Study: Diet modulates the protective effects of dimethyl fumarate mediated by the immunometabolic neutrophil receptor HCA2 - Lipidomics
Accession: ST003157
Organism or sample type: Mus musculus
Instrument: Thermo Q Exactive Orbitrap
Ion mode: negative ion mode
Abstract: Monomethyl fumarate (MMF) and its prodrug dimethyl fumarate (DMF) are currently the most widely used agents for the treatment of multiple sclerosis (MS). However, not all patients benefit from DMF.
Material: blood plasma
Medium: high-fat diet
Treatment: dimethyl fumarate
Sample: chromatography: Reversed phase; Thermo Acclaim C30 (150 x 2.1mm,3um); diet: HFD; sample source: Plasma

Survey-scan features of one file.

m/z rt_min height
925.551 7.18 6.7e4
862.560 7.18 6.3e4
1049.435 7.18 4.7e4
964.532 7.18 4.1e4
1474.826 7.21 6.5e5
1167.701 7.21 5.4e5
794.498 7.21 4.1e5
748.513 7.21 3.3e5
844.513 7.21 2.6e5
579.439 7.21 1.9e5
1542.815 7.21 1.2e5
1235.687 7.21 9.3e4
688.493 7.21 9.2e4
1167.488 7.21 6.5e4
760.568 7.21 6.3e4
678.472 7.21 5.3e4
1007.470 7.21 4.4e4
903.560 7.21 4.3e4
1151.705 7.26 4.3e5
1289.450 7.26 7.0e4
1499.078 7.26 6.3e4
738.508 7.29 6.8e5
866.517 7.29 4.8e5
934.505 7.29 2.9e5
1002.493 7.29 2.3e5
1127.706 7.29 2.1e5
1081.700 7.29 1.9e5
1070.478 7.29 1.5e5
1287.743 7.29 1.4e5
1138.469 7.29 7.1e4
1012.447 7.29 6.3e4
1396.794 7.31 2.8e5
670.526 7.31 1.4e5
801.538 7.31 1.1e5
716.535 7.31 1.0e5
856.515 7.31 5.2e4
555.441 7.31 5.1e4
1207.458 7.31 4.1e4
812.546 7.35 1.5e5
831.502 7.35 1.1e5
818.555 7.39 6.7e5
760.492 7.39 4.5e5
1146.510 7.39 4.1e5
1214.497 7.39 2.8e5
810.506 7.39 1.8e5
845.534 7.39 1.5e5
1224.450 7.39 1.4e5
1575.110 7.39 1.2e5
1024.551 7.39 1.1e5
1628.091 7.39 1.1e5
1525.095 7.39 1.0e5
1918.031 7.39 9.8e4
2003.997 7.39 9.7e4
1191.534 7.39 8.7e4
1764.064 7.39 8.6e4
1122.548 7.39 8.3e4
1292.439 7.39 7.4e4
1711.081 7.39 7.3e4
886.544 7.39 7.1e4
1986.009 7.39 6.8e4
1234.407 7.39 6.8e4
1190.535 7.39 6.3e4
1833.058 7.39 6.2e4
765.471 7.39 6.0e4
1351.475 7.39 5.6e4
927.536 7.39 4.3e4
1028.506 7.42 6.5e5
1722.093 7.42 6.0e5
1704.120 7.42 5.1e5
1604.088 7.42 5.0e5
1790.078 7.42 4.6e5
1772.109 7.42 4.5e5
888.575 7.42 3.5e5
1088.477 7.42 3.1e5
1096.492 7.42 3.1e5
1020.490 7.42 2.9e5
1858.066 7.42 2.9e5
918.587 7.42 2.8e5
868.571 7.42 2.7e5
864.533 7.42 2.7e5
1840.095 7.42 2.5e5
1422.810 7.42 2.0e5
839.561 7.42 2.0e5
1156.464 7.42 2.0e5
1460.825 7.42 1.9e5
1926.053 7.42 1.9e5
1909.085 7.42 1.8e5
1000.506 7.42 1.7e5
891.550 7.42 1.5e5
932.520 7.42 1.4e5
720.443 7.42 1.3e5
1106.449 7.42 1.3e5
1712.078 7.42 1.3e5
1068.492 7.42 1.2e5
821.581 7.42 1.1e5
1123.546 7.42 1.1e5
758.534 7.42 1.1e5
1282.483 7.42 1.1e5
1232.470 7.42 1.0e5
1730.048 7.42 8.2e4
1092.537 7.42 8.1e4
1644.090 7.42 7.7e4
986.575 7.42 7.6e4
873.671 7.42 7.3e4
1027.521 7.42 7.2e4
1242.422 7.42 6.9e4
959.537 7.42 6.8e4
1095.511 7.42 5.7e4
1258.522 7.42 5.0e4
294.179 7.42 3.7e4
771.566 7.47 7.3e5
608.265 7.47 4.6e5
1672.078 7.47 3.9e5
1740.065 7.47 2.7e5
1554.072 7.47 2.7e5
1038.461 7.47 2.5e5
870.585 7.47 2.4e5
711.543 7.47 2.1e5
970.475 7.47 2.1e5
1808.050 7.47 2.1e5
1164.481 7.47 1.8e5
1034.504 7.47 1.5e5
770.499 7.47 1.5e5
1218.745 7.47 1.5e5
956.564 7.47 1.3e5
1877.042 7.47 1.2e5
769.503 7.47 1.1e5
1018.487 7.47 9.2e4
906.548 7.47 8.8e4
1174.438 7.47 8.5e4
1045.495 7.47 7.0e4
974.533 7.47 6.0e4
1826.033 7.47 6.0e4
820.513 7.52 7.2e5
842.516 7.52 5.9e5
901.543 7.52 3.8e5
910.503 7.52 3.2e5
978.491 7.52 2.1e5
696.541 7.52 1.7e5
598.236 7.52 1.6e5
1690.057 7.52 1.3e5
1540.813 7.56 2.8e5
1004.506 7.61 5.4e5
1014.463 7.61 2.9e5
1648.079 7.61 2.4e5
1072.495 7.61 2.2e5
1716.071 7.61 1.7e5
1760.060 7.61 1.6e5
1082.450 7.61 1.5e5
1140.484 7.61 1.4e5
1556.088 7.65 6.5e5
1271.746 7.65 6.2e5
1630.103 7.65 5.1e5
1624.078 7.65 4.2e5
844.571 7.65 3.9e5
361.163 7.65 3.9e5
1580.089 7.65 3.8e5
1489.096 7.65 3.6e5
924.576 7.65 3.6e5
795.519 7.65 3.3e5
705.555 7.65 2.9e5
1692.067 7.65 2.7e5
1698.093 7.65 2.6e5
907.535 7.65 2.4e5
946.475 7.65 2.3e5
1766.076 7.65 1.9e5
1752.034 7.65 1.7e5
1784.064 7.65 1.5e5
1598.072 7.65 1.4e5
2565.597 7.65 1.2e5
1742.080 7.71 7.2e5
996.491 7.71 6.4e5
2463.672 7.71 5.8e5
1539.109 7.71 5.7e5
840.532 7.71 5.7e5
2531.662 7.71 4.5e5
2461.667 7.71 4.3e5
1860.080 7.71 4.3e5
2479.641 7.71 3.9e5
1810.067 7.71 3.7e5
2547.615 7.71 2.9e5
2362.641 7.71 2.9e5
2430.626 7.71 2.8e5
1878.055 7.71 2.0e5
2498.616 7.71 1.9e5
581.454 7.71 1.9e5
747.565 7.71 1.7e5
1714.089 7.71 1.6e5
1938.029 7.71 1.5e5
1680.119 7.71 1.4e5
807.502 7.71 1.3e5
1748.109 7.71 1.3e5
2558.591 7.71 1.3e5
1888.012 7.71 1.2e5
1200.452 7.71 1.2e5
2387.640 7.71 1.1e5
741.473 7.71 9.7e4
796.514 7.77 7.0e5
1064.479 7.77 4.6e5
2616.606 7.77 3.6e5
1449.830 7.77 3.5e5
1122.510 7.77 3.4e5
814.563 7.77 3.1e5
867.551 7.77 2.8e5
1803.052 7.77 2.6e5
1132.466 7.77 2.5e5
1870.032 7.77 2.2e5
1190.496 7.77 1.8e5
745.503 7.77 1.8e5
1928.065 7.77 1.7e5
1820.019 7.77 1.6e5
2685.591 7.77 1.4e5
976.507 7.77 1.4e5
1000.550 7.77 1.2e5
808.511 7.77 1.1e5
862.562 7.83 4.8e5
2537.601 7.83 1.7e5
703.540 7.88 6.9e5
1731.067 7.88 6.6e5
1718.054 7.88 3.9e5
1799.053 7.88 3.5e5
1740.025 7.88 3.0e5
2545.583 7.88 1.7e5
2556.601 7.88 1.4e5
2522.599 7.88 1.3e5
2606.596 7.88 1.1e5
1707.061 7.94 6.7e5
1582.102 7.94 6.0e5
771.519 7.94 5.7e5
1040.480 7.94 4.3e5
1776.055 7.94 4.0e5
1650.091 7.94 3.4e5
2420.626 7.94 3.0e5
782.535 7.94 2.6e5
2488.615 7.94 2.2e5
1844.039 7.94 2.1e5
1778.058 7.94 2.1e5
1880.065 7.94 1.9e5
1755.051 7.94 1.7e5
759.567 7.94 1.7e5
2593.624 7.94 1.7e5
2590.584 7.94 1.4e5
2614.570 7.94 1.2e5
2673.569 7.94 1.0e5
910.520 7.94 7.8e4
870.586 7.99 7.2e5
1030.524 7.99 6.6e5
816.532 7.99 5.7e5
972.491 7.99 5.6e5
712.493 7.99 5.5e5
1700.110 7.99 5.3e5
2458.668 7.99 3.7e5
2446.636 7.99 3.5e5
1812.078 7.99 3.3e5
2514.627 7.99 2.9e5
1109.695 7.99 2.8e5
908.563 7.99 2.7e5
2527.646 7.99 2.7e5
1063.690 7.99 2.5e5
2572.601 7.99 2.5e5
717.520 7.99 2.5e5
843.550 7.99 2.4e5
2582.619 7.99 2.4e5
1765.030 7.99 2.2e5
767.486 7.99 2.1e5
2415.671 7.99 2.0e5
1837.089 7.99 1.9e5
2650.590 7.99 1.7e5
405.189 7.99 1.6e5
2449.644 7.99 1.6e5
2595.619 7.99 1.5e5
1822.030 7.99 1.4e5
2500.616 7.99 1.2e5
2668.583 7.99 1.2e5
2743.579 7.99 9.1e4
1019.510 8.03 6.4e5
1768.086 8.03 6.1e5
1682.140 8.03 5.8e5
968.563 8.03 5.3e5
752.523 8.03 4.7e5
1615.075 8.03 4.6e5
1689.097 8.03 4.3e5
1801.064 8.03 4.1e5
983.459 8.03 2.8e5
1750.128 8.03 2.7e5
1087.496 8.03 2.7e5
1594.106 8.03 2.7e5
1758.086 8.03 2.6e5
2607.606 8.03 2.1e5
880.534 8.03 2.0e5
1869.049 8.03 1.8e5
1720.077 8.03 1.8e5
1662.096 8.03 1.5e5
2641.602 8.03 1.4e5
822.588 8.03 1.3e5
938.575 8.03 1.2e5
1937.037 8.03 1.2e5
1046.501 8.03 1.1e5
1013.494 8.03 9.0e4
2677.575 8.03 8.9e4
823.598 8.10 3.8e5
1098.511 8.10 2.9e5
1036.552 8.10 2.3e5
1108.466 8.10 2.1e5
1684.059 8.10 2.0e5
830.497 8.10 1.8e5
1752.047 8.10 1.2e5
1155.485 8.10 1.1e5
762.574 8.16 6.4e5
1542.830 8.21 6.3e5
804.520 8.21 2.4e5
906.548 8.21 2.2e5
926.594 8.21 1.8e5
959.461 8.21 1.2e5
1004.509 8.27 5.5e5
909.551 8.27 4.0e5
784.551 8.27 3.9e5
856.534 8.27 3.8e5
1651.099 8.27 3.1e5
844.571 8.27 2.3e5
860.579 8.27 2.2e5
1719.079 8.27 2.2e5
1683.058 8.27 1.6e5
1786.067 8.27 1.5e5
758.536 8.27 1.0e5
1221.782 8.31 6.8e5
1544.088 8.31 2.0e5
1570.102 8.31 1.1e5
1054.523 8.36 5.3e5
1674.096 8.36 5.2e5
1594.101 8.36 2.7e5
1571.108 8.36 2.1e5
1862.084 8.36 1.9e5
1596.119 8.36 1.7e5
918.599 8.36 1.7e5
882.548 8.36 1.2e5
1632.119 8.41 7.1e5
1793.098 8.41 5.8e5
2529.656 8.41 4.8e5
2494.654 8.41 4.0e5
770.512 8.41 3.9e5
1504.113 8.41 3.5e5
810.567 8.41 2.9e5
2598.647 8.41 2.8e5
1530.128 8.41 2.7e5
2466.681 8.41 2.5e5
1620.121 8.41 2.3e5
2506.645 8.41 1.7e5
2376.655 8.41 1.6e5
996.491 8.47 7.6e5
840.533 8.47 6.6e5
791.591 8.47 6.0e5
760.556 8.47 5.8e5
688.493 8.47 5.7e5
791.484 8.47 3.4e5
893.496 8.47 3.2e5
1586.106 8.47 3.2e5
602.483 8.47 2.9e5
737.538 8.47 2.9e5
1803.053 8.47 2.8e5
932.564 8.47 2.6e5
2533.671 8.47 2.0e5
1872.047 8.47 1.0e5
2488.691 8.53 6.6e5
820.572 8.53 5.8e5
2454.677 8.53 3.7e5
2384.693 8.53 3.7e5
2452.679 8.53 3.3e5
1064.480 8.53 3.2e5
1010.504 8.53 3.0e5
1757.086 8.53 2.7e5
867.550 8.53 2.7e5
893.569 8.53 1.2e5
1647.130 8.60 5.0e5
1818.107 8.60 3.5e5
890.593 8.60 3.3e5
920.607 8.60 2.2e5
806.536 8.60 2.0e5
1715.113 8.60 1.7e5
866.547 8.60 1.6e5
2505.644 8.60 1.3e5
935.539 8.60 8.3e4
1012.552 8.65 6.7e5
771.520 8.65 3.6e5
721.611 8.65 3.6e5
659.514 8.70 5.2e5
886.554 8.70 5.1e5
844.532 8.70 4.9e5
909.554 8.70 3.8e5
558.461 8.75 5.1e5
1529.126 8.79 4.7e5
1600.092 8.79 3.5e5
2407.666 8.79 2.7e5
986.505 8.86 6.1e5
303.233 8.86 5.1e5
908.563 8.86 3.2e5
255.233 8.86 1.9e5
843.549 8.92 5.1e5
2435.669 9.05 6.3e5
1652.116 9.05 6.3e5
